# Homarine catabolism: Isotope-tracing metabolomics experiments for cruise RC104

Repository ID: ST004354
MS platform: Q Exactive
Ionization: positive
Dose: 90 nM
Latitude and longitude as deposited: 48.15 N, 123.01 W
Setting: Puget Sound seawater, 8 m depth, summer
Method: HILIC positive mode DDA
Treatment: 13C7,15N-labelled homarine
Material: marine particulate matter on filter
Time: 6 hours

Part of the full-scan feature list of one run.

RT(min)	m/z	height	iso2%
24.69	717.331	3.2e5	-
24.69	65.020	2.7e5	-
24.69	804.757	2.3e5	-
24.69	128.980	2.2e5	-
24.69	571.850	1.7e5	-
24.69	602.348	1.7e5	-
24.69	466.855	1.6e5	-
24.69	729.793	1.2e5	-
24.69	488.869	1.2e5	-
24.69	742.756	1.1e5	-
24.69	209.972	1.1e5	-
24.69	708.313	7.9e4	-
24.69	531.832	6.8e4	-
24.71	552.810	1.5e6	-
24.71	862.812	1.1e6	-
24.71	592.828	8.3e5	-
24.71	622.358	4.6e5	-
24.71	760.793	3.3e5	-
24.71	790.322	3.0e5	-
24.71	487.868	2.2e5	-
24.71	541.819	1.6e5	-
24.71	770.313	1.6e5	-
24.71	718.802	1.5e5	-
24.71	781.303	1.2e5	-
24.71	854.795	1.2e5	-
24.71	180.964	7.5e4	-
24.71	870.702	7.2e4	-
24.71	851.290	6.5e4	-
24.72	590.856	1.2e6	-
24.72	393.864	2.9e5	-
24.72	780.802	2.8e5	-
24.72	843.804	1.5e5	-
24.72	213.939	9.3e4	-
24.72	740.783	8.5e4	-
24.72	697.321	8.5e4	-
24.72	529.357	8.2e4	-
24.72	519.824	6.9e4	-
24.73	749.802	2.2e5	-
24.73	707.811	2.2e5	-
24.73	550.869	1.9e5	-
